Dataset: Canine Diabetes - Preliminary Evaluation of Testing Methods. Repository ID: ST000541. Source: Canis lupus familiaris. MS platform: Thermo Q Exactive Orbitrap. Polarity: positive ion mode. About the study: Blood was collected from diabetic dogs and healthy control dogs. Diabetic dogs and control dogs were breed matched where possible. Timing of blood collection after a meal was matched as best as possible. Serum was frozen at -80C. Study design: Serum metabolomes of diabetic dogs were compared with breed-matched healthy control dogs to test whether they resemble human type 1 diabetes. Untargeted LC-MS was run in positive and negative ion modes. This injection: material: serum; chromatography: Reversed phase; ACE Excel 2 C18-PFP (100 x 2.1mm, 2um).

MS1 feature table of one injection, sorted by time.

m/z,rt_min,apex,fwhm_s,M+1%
102.5323,9.07,6.8e5,293,-
82.5371,9.08,4.0e5,1,-
89.5067,9.08,1.3e6,3,-
82.0221,9.08,5.8e5,2,-
102.0071,9.08,3.3e5,7,-
83.5168,9.08,2.3e5,2,-
79.0178,9.09,2.9e5,3,-
82.5371,9.10,4.0e5,7,-
90.5066,9.10,1.8e5,1,-
90.5066,9.12,1.8e5,1,-
83.5168,9.13,2.3e5,3,-
139.0177,9.13,7.9e5,227,-
82.0221,9.14,7.3e5,6,-
95.0438,9.14,2.9e5,5,-
90.5067,9.14,2.2e5,2,-
79.0178,9.14,2.6e5,2,-
329.1562,9.14,2.5e5,2,14
221.1279,9.17,3.6e5,2,12
243.1099,9.17,1.8e5,2,7
177.1270,9.17,2.3e5,3,15
83.5168,9.18,2.3e5,3,-
89.5066,9.19,1.2e6,1,-
82.0221,9.19,6.2e5,2,-
199.1302,9.19,2.0e5,3,-
184.0572,9.19,1.8e5,2,-
247.1070,9.19,1.4e6,2,15
90.5068,9.19,2.1e5,3,-
95.0438,9.20,2.2e5,2,-
202.1433,9.20,2.9e5,2,12
89.5066,9.21,1.3e6,1,-
171.1012,9.22,7.8e5,2,10
189.1117,9.22,4.6e5,2,12
175.5726,9.22,4.0e5,2,15
268.0850,9.22,1.9e5,2,-
188.0613,9.23,2.3e5,2,29
163.5439,9.24,1.1e6,2,15
83.5168,9.24,2.1e5,2,-
152.0359,9.24,2.0e5,2,13
82.5371,9.24,4.0e5,4,-
95.0438,9.25,2.5e5,3,-
90.5066,9.25,2.0e5,3,-
89.5066,9.26,1.3e6,2,-
79.0178,9.26,2.6e5,2,-
222.1118,9.27,2.4e5,2,6
82.0221,9.28,6.3e5,4,-
102.0064,9.28,2.9e5,9,-
279.1196,9.28,2.9e5,3,15
83.5168,9.28,2.2e5,1,-
90.5068,9.29,2.3e5,5,-
79.0178,9.29,2.6e5,1,-
89.5067,9.31,1.3e6,1,-
83.5168,9.31,2.2e5,3,-
183.0777,9.31,1.1e6,2,9
95.0438,9.31,2.7e5,4,-
82.0221,9.32,6.0e5,1,-
82.5371,9.32,4.0e5,3,-
236.1849,9.34,2.2e5,3,13
79.0178,9.34,2.7e5,3,-
208.1538,9.34,8.9e5,3,11
73.0648,9.34,2.1e5,3,-
101.0599,9.35,1.3e6,3,-
82.0221,9.35,6.4e5,5,-
131.1065,9.35,5.2e5,7,-
89.5067,9.35,1.4e6,3,-
90.5067,9.35,2.6e5,3,-
220.1360,9.36,6.4e5,2,12
102.0609,9.36,3.2e5,106,-
156.0672,9.36,2.5e5,3,18
95.0438,9.36,2.5e5,2,-
83.5169,9.36,2.1e5,3,-
88.0757,9.37,2.5e5,122,-
82.5371,9.37,3.8e5,3,-
168.0158,9.38,3.1e5,308,-
102.0063,9.38,3.0e5,11,-
251.1248,9.39,2.2e5,2,12
251.1611,9.40,2.5e5,2,19
83.5168,9.40,2.1e5,2,-
89.5067,9.40,1.4e6,3,-
82.0220,9.41,5.5e5,1,-
82.0221,9.43,6.0e5,2,-
90.5067,9.43,2.8e5,2,-
83.5168,9.43,2.2e5,1,-
89.5066,9.43,1.4e6,2,-
82.5371,9.43,3.7e5,5,-
267.1197,9.44,2.5e5,3,15
79.0177,9.44,2.4e5,1,-
83.5168,9.45,2.5e5,1,-
216.1590,9.45,3.5e5,2,15
198.1485,9.45,2.4e5,2,15
79.0178,9.45,2.5e5,2,-
384.2945,9.45,1.9e5,5,24
83.5169,9.46,2.3e5,3,-
212.6035,9.46,1.8e5,4,-
345.2263,9.46,4.0e5,2,22
89.5066,9.47,1.4e6,3,-
239.1248,9.48,3.0e5,5,17
90.5067,9.49,2.6e5,3,-
79.0178,9.49,2.3e5,2,-
82.0221,9.50,6.0e5,3,-
327.2156,9.50,2.8e5,3,20
83.5168,9.51,2.4e5,2,-
82.5371,9.51,3.6e5,4,-
82.0221,9.52,6.3e5,2,-
90.5066,9.52,2.2e5,1,-
89.5066,9.52,1.4e6,1,-
79.0178,9.52,2.6e5,2,-
90.5067,9.53,2.5e5,1,-
89.5066,9.54,1.3e6,2,-
218.2110,9.54,3.3e5,2,17
82.0220,9.55,6.1e5,1,-
196.1440,9.55,3.6e5,2,9
79.0178,9.55,2.4e5,3,-
220.1691,9.56,2.2e5,2,18
82.5371,9.56,3.5e5,5,-
95.0438,9.57,2.6e5,2,-
90.5067,9.58,2.7e5,3,-
200.0701,9.58,8.4e5,2,15
89.5066,9.59,1.3e6,2,-
214.0857,9.59,8.1e5,2,14
82.0221,9.59,6.1e5,2,-
82.0221,9.60,6.7e5,3,-
83.5169,9.61,2.2e5,4,-
79.0178,9.62,2.4e5,2,-
83.5168,9.63,2.2e5,1,-
99.0138,9.63,2.7e5,53,-
90.5068,9.63,3.2e5,7,-
345.2262,9.63,2.3e5,2,18
102.0064,9.64,3.0e5,22,-
82.5371,9.65,3.6e5,2,-
82.0221,9.65,6.5e5,2,-
95.0438,9.65,2.8e5,5,-
83.5168,9.68,2.3e5,2,-
185.0230,9.69,4.2e5,141,-
295.1508,9.69,3.9e5,2,16
233.1741,9.70,3.2e5,4,14
255.1563,9.70,2.2e5,4,-
82.0220,9.70,6.2e5,2,-
95.0437,9.70,2.6e5,3,-
83.5168,9.70,2.3e5,2,-
82.5371,9.71,3.6e5,4,-
89.5066,9.71,1.4e6,1,-
147.0619,9.72,3.1e5,14,-
146.0597,9.72,4.4e5,2,-
95.0437,9.72,2.2e5,1,-
83.5168,9.73,2.2e5,2,-
193.9732,9.74,2.0e5,88,-
82.5371,9.75,3.5e5,3,-
135.0802,9.75,3.2e5,2,8
233.0778,9.76,1.3e6,2,12
149.0594,9.76,2.0e5,2,-
83.5168,9.76,2.1e5,2,-
211.0959,9.76,1.8e5,3,14
82.0220,9.77,5.6e5,1,-
82.5371,9.77,3.6e5,2,-
106.0287,9.79,2.0e5,105,-
83.5168,9.79,2.1e5,1,-
333.2139,9.80,1.8e5,2,25
90.5067,9.81,2.9e5,2,-
295.1509,9.81,2.2e5,2,21
95.0438,9.82,2.5e5,2,-
79.0178,9.82,2.2e5,2,-
82.5371,9.82,3.4e5,4,-
83.5168,9.82,2.0e5,2,-
89.5066,9.83,1.4e6,1,-
82.0221,9.83,5.8e5,3,-
83.5168,9.83,2.3e5,1,-
155.1063,9.84,1.8e5,6,-
90.5067,9.84,3.1e5,2,-
82.0220,9.85,5.8e5,1,-
162.0672,9.85,3.4e5,2,16
176.0702,9.85,1.3e6,2,10
83.5168,9.86,2.2e5,1,-
327.2156,9.87,2.7e5,2,17
82.0221,9.88,6.0e5,5,-
363.2156,9.88,2.3e5,2,24
83.5168,9.88,2.1e5,2,-
216.1589,9.88,1.8e5,3,-
103.0365,9.89,2.2e5,190,-
82.5371,9.90,3.4e5,2,-
231.0758,9.90,3.3e5,2,15
90.5067,9.90,3.6e5,5,-
83.5168,9.90,2.0e5,1,-
442.3366,9.90,2.0e5,5,28
82.5371,9.91,3.5e5,2,-
227.1272,9.92,8.5e5,2,15
249.1090,9.92,2.2e5,2,12
174.0671,9.92,2.0e5,2,20
89.5066,9.92,1.3e6,1,-
183.1012,9.92,2.8e5,2,14
83.5168,9.92,2.1e5,1,-
79.0178,9.93,2.0e5,1,-
223.1686,9.93,3.7e5,4,16
90.5067,9.94,3.5e5,1,-
222.1459,9.94,3.4e5,8,12
82.0221,9.94,6.3e5,3,-
102.0065,9.94,3.0e5,14,-
83.5168,9.94,2.2e5,2,-
89.5066,9.95,1.4e6,2,-
82.5371,9.95,3.7e5,2,-
207.1011,9.96,2.1e5,2,13
216.1587,9.99,3.5e5,2,12
200.1640,9.99,4.4e5,8,12
554.2447,9.99,2.9e5,4,31
279.1562,9.99,2.4e5,2,-
516.2980,10.00,1.3e6,3,-
533.3246,10.00,1.2e6,3,32
498.2875,10.00,1.1e6,3,36
172.0572,10.00,8.4e5,2,14
119.0490,10.00,4.5e5,2,5
273.0750,10.00,4.3e5,2,22
147.0438,10.00,4.3e5,2,10
180.0437,10.00,4.1e5,3,17
304.1145,10.00,3.4e5,2,16
201.5701,10.00,3.1e5,2,24
346.0699,10.00,2.7e5,2,16
223.0490,10.00,2.7e5,2,17
79.0178,10.00,2.7e5,5,-
107.0485,10.00,2.4e5,2,-
601.2058,10.00,2.2e5,2,23
402.1325,10.00,2.1e5,3,-
305.0435,10.00,2.0e5,2,-
361.1057,10.00,1.9e5,3,-
194.0520,10.00,7.9e5,2,19
480.2768,10.00,5.2e5,3,29
159.5301,10.00,4.3e5,3,-
538.2798,10.00,3.8e5,3,32
175.5354,10.00,2.8e5,2,19
462.2661,10.00,2.6e5,3,35
162.0542,10.00,2.1e5,2,-
113.0354,10.00,2.0e5,5,-
164.0684,10.00,1.9e5,3,33
123.0439,10.01,9.9e5,2,7
517.3014,10.01,4.7e5,3,25
224.1276,10.01,4.5e5,2,15
366.0849,10.01,2.0e5,3,26
252.1563,10.01,2.9e5,2,13
212.1638,10.01,2.0e5,2,-
230.1745,10.01,4.5e5,2,14
89.5066,10.02,1.1e6,2,-
377.1849,10.02,1.9e5,3,30
169.1219,10.02,1.8e5,31,-
92.5222,10.03,3.1e5,3,-
82.0220,10.03,5.4e5,1,-
90.5067,10.03,3.6e5,5,-
216.1953,10.03,2.0e5,2,19
265.0811,10.03,3.5e5,2,13
83.5168,10.03,2.0e5,3,-
89.5066,10.05,1.3e6,2,-
82.5371,10.05,3.2e5,5,-
223.1686,10.05,2.5e5,5,16
99.0138,10.05,2.4e5,25,-
95.0444,10.05,2.3e5,1,-
263.1610,10.05,2.2e5,3,14
83.5168,10.05,2.0e5,1,-
89.5066,10.07,1.4e6,1,-
82.0221,10.07,5.6e5,3,-
90.5067,10.07,3.9e5,3,-
82.5371,10.07,3.3e5,2,-
94.5456,10.07,2.6e5,100,-
237.1091,10.07,2.4e5,2,-
82.0220,10.08,6.2e5,1,-
92.5223,10.08,3.9e5,21,-
102.0609,10.08,3.2e5,56,-
95.0438,10.09,3.0e5,4,-
79.0178,10.10,2.5e5,4,-
82.5371,10.10,3.5e5,1,-
82.0220,10.11,5.8e5,1,-
70.0125,10.11,8.2e5,18,-
83.5168,10.11,2.4e5,5,-
79.0178,10.12,2.1e5,3,-
90.5067,10.16,4.0e5,5,-
82.5371,10.16,3.5e5,3,-
191.1637,10.16,1.1e6,2,10
311.1456,10.16,1.9e5,3,16
82.0221,10.17,6.1e5,2,-
95.0438,10.17,2.7e5,3,-
91.5044,10.17,1.8e5,2,-
325.2476,10.18,2.0e5,2,17
347.2295,10.18,4.2e5,2,21
90.5068,10.19,4.5e5,4,-
102.0064,10.19,3.0e5,6,-
89.5066,10.20,1.3e6,7,-
82.5371,10.20,3.1e5,2,-
79.0177,10.20,2.0e5,1,-
82.0221,10.21,5.8e5,3,-
308.2211,10.22,7.0e5,2,21
95.0438,10.22,2.5e5,2,-
79.0178,10.23,2.1e5,6,-
91.5044,10.23,1.8e5,4,-
82.0221,10.24,6.1e5,2,-
90.5067,10.25,4.5e5,1,-
174.1848,10.25,2.3e5,2,-
95.0438,10.26,2.7e5,2,-
123.0488,10.26,8.7e5,241,-
82.5371,10.26,3.3e5,3,-
89.5066,10.27,1.3e6,2,-
83.5168,10.27,2.2e5,2,-
91.5045,10.28,2.0e5,5,-
124.5434,10.28,2.3e5,120,-
89.5066,10.29,1.3e6,1,-
90.5067,10.29,4.5e5,3,-
83.5168,10.29,2.2e5,2,-
95.0438,10.30,2.7e5,6,-
89.5066,10.31,1.3e6,1,-
500.3783,10.32,2.0e5,6,28
188.0702,10.33,1.2e6,2,12
317.2103,10.33,5.0e5,2,25
393.2236,10.33,3.1e5,2,20
170.0596,10.33,2.5e5,2,14
225.6110,10.33,2.4e5,2,30
311.1456,10.33,1.9e5,3,18
216.6060,10.33,1.3e6,2,21
89.5066,10.33,1.1e6,1,-
388.2683,10.33,4.2e5,2,22
79.0178,10.34,1.8e5,2,-
102.0066,10.34,2.8e5,3,-
82.0221,10.34,5.7e5,1,-
82.5370,10.34,3.0e5,1,-
83.5169,10.34,2.1e5,3,-
103.0314,10.35,4.3e5,227,-
91.5044,10.35,1.8e5,1,-
89.5066,10.36,1.3e6,3,-
79.0178,10.36,1.9e5,5,-
82.5371,10.37,3.1e5,2,-
427.2657,10.38,1.8e5,2,30
387.2730,10.38,1.8e5,2,-
82.5371,10.38,3.4e5,3,-
91.5045,10.38,1.9e5,2,-
313.1976,10.38,1.8e5,4,-
95.0438,10.39,2.8e5,2,-
83.5168,10.39,2.3e5,3,-
99.0138,10.39,2.1e5,23,-
378.2629,10.39,1.9e5,2,27
288.2162,10.39,2.8e5,2,16
291.2158,10.39,2.1e5,4,-
92.5223,10.41,3.4e5,11,-
102.0069,10.41,3.0e5,7,-
89.5066,10.41,1.3e6,2,-
70.0125,10.41,7.8e5,45,-
91.5044,10.43,2.0e5,3,-
82.0221,10.43,6.2e5,5,-
82.5370,10.43,2.8e5,1,-
95.0437,10.43,2.7e5,3,-
109.0416,10.43,2.4e5,67,-
123.0801,10.44,2.8e5,3,-
520.2784,10.45,1.8e5,2,56
79.0177,10.46,1.9e5,2,-
422.3102,10.46,1.9e5,2,25
427.2655,10.47,9.4e5,2,22
405.2835,10.47,6.0e5,2,26
242.6320,10.47,4.2e5,2,28
387.2728,10.47,2.4e5,2,25
177.0780,10.48,5.1e5,2,14
79.0177,10.48,1.9e5,1,-
89.5066,10.49,1.3e6,1,-
82.0221,10.49,5.6e5,2,-
82.5371,10.49,3.2e5,3,-
90.5067,10.49,5.2e5,14,-
155.1063,10.49,2.7e5,4,-
91.5044,10.49,2.3e5,5,-
91.5044,10.52,2.0e5,1,-
89.5066,10.53,1.1e6,1,-
83.5168,10.53,2.3e5,5,-
102.0064,10.54,2.8e5,13,-
226.1794,10.54,1.1e6,2,14
90.5066,10.54,5.1e5,1,-
79.0178,10.54,1.9e5,7,-
266.1719,10.54,5.8e5,2,17
82.5371,10.54,3.0e5,4,-
182.5986,10.54,2.9e5,2,25
89.5066,10.55,1.1e6,3,-
130.0650,10.55,2.7e5,2,-
91.5044,10.55,2.3e5,3,-
90.5067,10.57,5.2e5,2,-
83.5168,10.58,1.9e5,1,-
427.2655,10.58,1.2e6,2,25
387.2729,10.58,4.1e5,2,23
242.6320,10.58,3.7e5,2,28
422.3102,10.58,2.2e5,2,26
405.2835,10.59,3.5e5,2,22
92.5223,10.59,3.1e5,2,-
95.0438,10.59,2.7e5,5,-
83.5168,10.59,1.8e5,1,-
91.5044,10.60,2.5e5,5,-
82.5371,10.60,2.9e5,3,-
227.1635,10.61,1.2e6,2,14
209.1530,10.61,1.8e5,2,17
83.5168,10.62,1.9e5,1,-
82.0221,10.64,5.4e5,8,-
95.0438,10.64,2.7e5,5,-
82.5371,10.64,2.9e5,2,-
214.1795,10.64,2.1e5,14,14
83.5168,10.64,1.8e5,2,-
155.1427,10.65,1.8e5,4,-
199.1799,10.66,3.5e5,2,13
82.0221,10.67,5.4e5,2,-
464.2820,10.67,2.1e5,4,28
237.0863,10.67,7.8e5,2,12
82.5371,10.67,2.7e5,2,-
92.5223,10.68,3.2e5,16,-
